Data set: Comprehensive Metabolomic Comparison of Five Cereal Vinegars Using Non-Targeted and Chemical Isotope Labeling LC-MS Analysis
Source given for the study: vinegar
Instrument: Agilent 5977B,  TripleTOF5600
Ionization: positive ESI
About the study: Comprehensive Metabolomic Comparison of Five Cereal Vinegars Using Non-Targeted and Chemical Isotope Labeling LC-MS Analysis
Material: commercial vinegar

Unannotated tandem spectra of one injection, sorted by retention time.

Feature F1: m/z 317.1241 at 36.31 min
strong (>30%): 80.9488 82.9432 174.0091
medium (5-30%): 138.9093

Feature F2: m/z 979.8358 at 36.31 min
strong (>30%): 880.7006 880.7270 916.7848 979.8447
medium (5-30%): 337.2670 599.4850 599.5109 600.4824 600.5297 880.7543 880.7796 880.8033 898.6976 898.7674

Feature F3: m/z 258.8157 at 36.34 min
strong (>30%): 195.1044
medium (5-30%): 55.0574

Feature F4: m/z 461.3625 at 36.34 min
strong (>30%): 119.0854 149.0247 416.2088
medium (5-30%): 120.0991 135.0878 136.0919 282.1443

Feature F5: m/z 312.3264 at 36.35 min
strong (>30%): 80.9546 102.0863
medium (5-30%): 73.0337

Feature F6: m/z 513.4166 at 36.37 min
strong (>30%): 256.2672 257.2730 283.2636 284.2631 495.3527
medium (5-30%): 102.0899 254.8260 275.2777 284.2451 443.1139 455.2889

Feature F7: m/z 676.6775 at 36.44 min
strong (>30%): 338.3413 339.3486
medium (5-30%): 84.0917 227.1923 321.3186 322.3274 420.2534 676.6691 676.6854

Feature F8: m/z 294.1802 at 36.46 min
strong (>30%): 91.0552 92.0574 202.0391
medium (5-30%): 65.0412 82.9461 149.0237 161.0935 184.0444 276.0932

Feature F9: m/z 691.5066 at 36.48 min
strong (>30%): 256.8229 395.3287 463.3035
medium (5-30%): 377.3214

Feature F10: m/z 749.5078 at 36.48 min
strong (>30%): 703.5307
medium (5-30%): 519.3362 519.3619 577.3741

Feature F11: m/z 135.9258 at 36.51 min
strong (>30%): 65.0417 68.9810 77.0401 109.0109 120.0797
medium (5-30%): 51.0267 91.0557 92.0528 93.0585 94.0642 94.9002 106.0665 107.9989 119.0328 121.0898
weak (<5%): 78.0449

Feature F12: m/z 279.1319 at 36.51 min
strong (>30%): 149.0232 201.0468
medium (5-30%): 121.0284 173.0516
weak (<5%): 171.0340 183.0392

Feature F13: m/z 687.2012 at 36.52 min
strong (>30%): 342.0173 343.0106 344.0051 430.0933 432.0729 687.2078
medium (5-30%): 209.0212 341.0276 343.0270 400.9911 402.9732 431.0831
weak (<5%): 147.0660

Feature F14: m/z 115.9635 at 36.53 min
strong (>30%): 70.0674
medium (5-30%): 57.9368 73.9284 74.9389

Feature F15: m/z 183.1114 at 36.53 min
strong (>30%): 80.9739 98.9869 115.0548 167.0596
medium (5-30%): 55.0611 56.9452 62.9654 97.9721 128.0532 140.0501 154.0650 168.0653
weak (<5%): 55.9421

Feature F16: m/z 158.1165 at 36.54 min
strong (>30%): 89.0453 91.0544 115.0570 143.0749
medium (5-30%): 55.0579 56.0509 57.9389 70.0668 142.0714
weak (<5%): 86.0984

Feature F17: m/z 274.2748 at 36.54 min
strong (>30%): 201.0453 274.2735
medium (5-30%): 171.0336 173.0504 256.2619
weak (<5%): 57.0756 70.0689 77.0402 88.0759 102.0916 106.0881 154.0756 183.0379

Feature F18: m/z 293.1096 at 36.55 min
strong (>30%): 91.0558 293.1101
medium (5-30%): 201.0404
weak (<5%): 65.0415 125.0186 149.0229 183.0395

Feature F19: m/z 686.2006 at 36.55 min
strong (>30%): 267.0044 281.0562 341.0188 343.0195 356.0750 357.0607 402.9715 431.0939
medium (5-30%): 73.0523 207.0400 223.0809 268.9796 342.0053 355.0730 357.0749 429.0702 430.0864 430.1003

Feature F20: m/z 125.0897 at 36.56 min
strong (>30%): 57.9379
medium (5-30%): 81.0519 83.9397 84.0477 98.9636 107.0679

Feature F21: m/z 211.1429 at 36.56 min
strong (>30%): 167.0624 184.0932
medium (5-30%): 70.0634 70.0728 72.0829 122.0744 140.0477 183.0798 193.0725

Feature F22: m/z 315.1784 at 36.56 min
strong (>30%): 315.1752
medium (5-30%): 80.9490 255.1606
weak (<5%): 86.0985

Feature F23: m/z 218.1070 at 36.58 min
strong (>30%): 200.1270
medium (5-30%): 70.0680 84.0824 152.1102 156.0975 182.1098

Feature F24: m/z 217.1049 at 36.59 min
strong (>30%): 217.1036
medium (5-30%): 90.9782 139.0241 141.0666 155.0644 186.0766
weak (<5%): 91.0576

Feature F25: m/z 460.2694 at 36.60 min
strong (>30%): 119.0848 135.0824 415.2008 415.2212
medium (5-30%): 107.0819 107.0913 147.0636 281.1224 281.1437 415.1741 460.2641

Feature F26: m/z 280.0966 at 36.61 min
strong (>30%): 149.0228 150.0266 201.0446 202.0455 280.0945
medium (5-30%): 65.0416 77.0419 121.0314 129.0732 172.0368 174.0541
weak (<5%): 122.0321 130.0744 184.0467

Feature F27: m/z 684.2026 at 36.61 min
strong (>30%): 341.0202 429.0872 684.1962
medium (5-30%): 73.0492 147.0682 207.0300 221.0822 267.0021 281.0537 324.9887 341.0035 355.0670 400.9924 445.1123

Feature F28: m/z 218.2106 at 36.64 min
strong (>30%): 200.1271
medium (5-30%): 71.0163 84.0810 152.1034 156.1083 218.2114
weak (<5%): 72.0865

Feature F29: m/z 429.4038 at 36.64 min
strong (>30%): 338.3391
medium (5-30%): 149.1314 303.3071

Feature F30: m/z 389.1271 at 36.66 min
strong (>30%): 73.0466 267.0032 282.0491 356.0713 372.0943
medium (5-30%): 74.0504 249.9865 251.9730 267.9896 268.0021 285.0106 356.0955
